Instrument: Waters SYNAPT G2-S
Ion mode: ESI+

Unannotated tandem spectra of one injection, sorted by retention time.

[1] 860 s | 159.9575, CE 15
Abundant [over 30%]	114.089 / 127.860 / 129.119 / 130.896 / 131.904 / 134.038 / 149.815

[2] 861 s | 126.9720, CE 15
Abundant [over 30%]	117.425 / 124.869

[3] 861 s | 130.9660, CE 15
Abundant [over 30%]	114.590

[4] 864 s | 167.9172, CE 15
Abundant [over 30%]	129.070 / 130.967 / 156.041

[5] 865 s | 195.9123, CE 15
Abundant [over 30%]	120.916 / 124.901 / 129.941 / 138.066 / 146.132 / 152.092 / 152.877 / 153.828 / 156.962
Less abundant [10 to 30%]	117.934 / 120.954 / 126.098 / 148.064 / 151.953 / 174.992

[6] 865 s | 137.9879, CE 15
Abundant [over 30%]	103.007 / 123.243

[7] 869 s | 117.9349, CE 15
Abundant [over 30%]	100.837 / 106.557

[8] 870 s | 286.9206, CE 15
Abundant [over 30%]	209.873
Less abundant [10 to 30%]	105.983 / 126.905 / 128.870 / 132.903 / 143.979 / 150.912 / 180.918 / 180.943 / 189.870 / 194.992 / 210.871 / 218.155 / 247.884 / 250.903
Low abundance [up to 10%]	112.901 / 137.119 / 149.909 / 157.896 / 171.854 / 192.868 / 192.915 / 194.862 / 198.926 / 212.240 / 212.869 / 213.869 / 226.091 / 228.880 / 229.881

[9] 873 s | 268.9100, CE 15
Abundant [over 30%]	107.006 / 128.116 / 131.073 / 132.905 / 136.990 / 140.043 / 140.952 / 144.829 / 148.924 / 161.910 / 168.808 / 168.925 / 169.107 / 170.905 / 173.932 / 174.099 / 174.889 / 190.039 / 190.824 / 193.000 / 198.932 / 211.202 / 214.214 / 219.279
Less abundant [10 to 30%]	130.051 / 133.891 / 136.830 / 137.169 / 139.928 / 144.864 / 149.906 / 155.863 / 169.057 / 171.980 / 189.870 / 256.222

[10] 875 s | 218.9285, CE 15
Abundant [over 30%]	133.910 / 136.931 / 138.926 / 152.060 / 179.111
Less abundant [10 to 30%]	113.965 / 118.921 / 138.962 / 151.919 / 178.912 / 180.086 / 189.023

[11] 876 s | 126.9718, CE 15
Abundant [over 30%]	103.563 / 112.217 / 112.333 / 122.012 / 125.087

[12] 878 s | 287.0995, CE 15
Abundant [over 30%]	209.875 / 227.886 / 229.872
Less abundant [10 to 30%]	112.992 / 144.099 / 147.045 / 149.910 / 167.921 / 173.844 / 174.903 / 186.980 / 192.870 / 192.912 / 193.134 / 202.864 / 210.876 / 211.864 / 212.210 / 212.870 / 228.892 / 250.921 / 280.821
Low abundance [up to 10%]	229.879

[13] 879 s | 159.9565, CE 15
Abundant [over 30%]	116.063

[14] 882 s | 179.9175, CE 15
Abundant [over 30%]	100.931 / 124.051 / 136.022 / 170.803
Less abundant [10 to 30%]	120.954 / 152.934 / 168.925

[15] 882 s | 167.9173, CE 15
Abundant [over 30%]	107.078 / 112.955 / 130.967

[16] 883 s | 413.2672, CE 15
Abundant [over 30%]	157.897 / 228.844 / 233.860 / 261.792 / 264.800 / 278.757 / 280.098 / 284.805 / 291.932 / 301.298 / 309.797 / 311.835 / 317.897 / 332.792 / 356.706 / 357.383 / 380.800 / 396.792
Less abundant [10 to 30%]	265.801 / 276.753 / 293.858 / 315.813 / 316.765 / 319.240 / 329.851 / 353.289

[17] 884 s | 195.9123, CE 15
Abundant [over 30%]	123.918 / 149.862 / 150.937 / 150.973 / 151.981 / 152.009 / 154.942 / 156.962 / 181.084 / 182.888 / 191.034
Less abundant [10 to 30%]	134.172 / 138.962 / 173.808 / 173.839

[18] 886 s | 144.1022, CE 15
Abundant [over 30%]	107.621 / 129.053 / 144.104

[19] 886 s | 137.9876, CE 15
Abundant [over 30%]	112.217 / 128.619

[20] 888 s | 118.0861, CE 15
Abundant [over 30%]	101.785 / 102.211 / 107.830 / 113.895 / 118.086

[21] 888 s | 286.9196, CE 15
Abundant [over 30%]	209.874
Less abundant [10 to 30%]	149.907 / 166.932 / 210.881
Low abundance [up to 10%]	123.093 / 128.873 / 129.904 / 132.903 / 132.909 / 134.897 / 144.099 / 150.912 / 151.916 / 156.869 / 157.894 / 172.872 / 187.852 / 190.868 / 190.931 / 194.022 / 198.892 / 198.929 / 200.931 / 201.207 / 203.237 / 210.869 / 210.875 / 212.145 / 212.872 / 229.870 / 264.871 / 269.103 / 277.902

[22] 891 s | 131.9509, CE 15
Abundant [over 30%]	116.053

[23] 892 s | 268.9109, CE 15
Abundant [over 30%]	128.065 / 137.877 / 141.090 / 151.910 / 184.034 / 190.826 / 199.074 / 210.879 / 211.885 / 211.901 / 224.050 / 241.050 / 260.793 / 266.792
Less abundant [10 to 30%]	110.906 / 133.918 / 146.056 / 146.950 / 148.905 / 148.923 / 149.907 / 150.905 / 150.915 / 151.066 / 159.007 / 165.007 / 165.068 / 172.962 / 189.879 / 199.927 / 202.852 / 211.872 / 228.273 / 253.830

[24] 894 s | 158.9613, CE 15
Abundant [over 30%]	114.959 / 141.068 / 142.062 / 145.103

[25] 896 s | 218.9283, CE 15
Abundant [over 30%]	103.904 / 112.957 / 113.951 / 118.921 / 121.071 / 128.910 / 132.900 / 133.112 / 135.899 / 136.936 / 143.070 / 143.075 / 146.816 / 147.020 / 148.075 / 151.921 / 155.127 / 161.979 / 168.978 / 174.120 / 185.011 / 197.139 / 199.034 / 203.998 / 210.777
Less abundant [10 to 30%]	203.145 / 209.841 / 212.078

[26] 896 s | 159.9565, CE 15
Abundant [over 30%]	122.026 / 140.880

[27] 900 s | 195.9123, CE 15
Abundant [over 30%]	100.876 / 101.083 / 106.086 / 107.122 / 112.903 / 118.044 / 142.172 / 150.917 / 155.072 / 159.114 / 170.132 / 176.929
